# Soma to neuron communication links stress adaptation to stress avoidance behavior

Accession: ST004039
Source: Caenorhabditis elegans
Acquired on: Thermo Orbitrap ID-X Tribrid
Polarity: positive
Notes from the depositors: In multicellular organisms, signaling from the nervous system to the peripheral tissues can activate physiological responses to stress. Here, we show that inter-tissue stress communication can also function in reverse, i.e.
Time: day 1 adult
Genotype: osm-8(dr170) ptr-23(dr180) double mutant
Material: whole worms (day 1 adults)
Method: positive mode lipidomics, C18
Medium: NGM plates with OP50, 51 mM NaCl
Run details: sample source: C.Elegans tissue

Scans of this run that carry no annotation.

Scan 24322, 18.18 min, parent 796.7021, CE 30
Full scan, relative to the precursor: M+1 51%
[95.022,5371]
[114.037,5449]
[184.073,9999]
[564.420,5195]
[737.615,5629]

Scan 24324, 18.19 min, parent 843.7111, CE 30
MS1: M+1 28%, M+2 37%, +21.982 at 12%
[184.073,5190]
[238.254,1811]
[239.256,742]
[250.253,9999]
[251.256,4838]
[268.265,835]
[633.638,853]
[645.637,2832]
[647.651,816]
[663.652,818]

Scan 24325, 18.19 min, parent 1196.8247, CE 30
[174.821,8608]
[314.287,8661]
[346.670,9384]
[548.807,9120]
[551.814,8808]
[619.202,8778]
[920.584,8822]
[1091.027,8847]
[1121.395,9804]
[1127.841,9999]

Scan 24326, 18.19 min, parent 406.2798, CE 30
[69.594,2849]
[73.678,3574]
[80.626,2644]
[88.112,9999]
[132.241,2737]
[134.255,3469]
[275.398,3130]

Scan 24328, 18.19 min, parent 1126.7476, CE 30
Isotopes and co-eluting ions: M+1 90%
[119.085,9999]
[468.088,963]
[635.424,1276]
[850.494,1086]

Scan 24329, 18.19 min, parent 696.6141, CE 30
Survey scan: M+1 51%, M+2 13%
[81.887,3779]
[84.102,3886]
[88.112,9999]
[89.886,3361]
[206.880,3444]
[257.725,3667]
[397.321,3813]

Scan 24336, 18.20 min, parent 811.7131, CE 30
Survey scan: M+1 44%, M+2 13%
[96.887,3423]
[184.074,9999]
[250.252,3708]
[371.099,3320]
[520.371,2917]

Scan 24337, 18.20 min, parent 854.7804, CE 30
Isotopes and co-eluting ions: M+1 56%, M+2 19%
[102.127,9999]
[153.863,824]
[249.548,774]

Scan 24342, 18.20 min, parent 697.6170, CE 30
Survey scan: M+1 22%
[79.449,1324]
[88.112,9999]
[111.043,3247]
[129.055,2263]

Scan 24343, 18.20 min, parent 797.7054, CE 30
[113.059,5459]
[184.053,3767]
[184.073,9999]
[235.988,4675]
[410.185,2926]
[737.597,6316]

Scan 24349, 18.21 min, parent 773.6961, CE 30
[113.060,6240]
[114.063,1481]
[125.002,1628]
[167.937,1501]
[173.081,2092]
[184.074,9999]
[197.081,3318]
[342.763,1698]
[367.323,2695]
[368.324,4279]

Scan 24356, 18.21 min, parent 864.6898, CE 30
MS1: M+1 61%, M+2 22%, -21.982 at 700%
[96.077,571]
[138.835,152]
[184.073,672]
[185.077,141]
[864.689,9999]
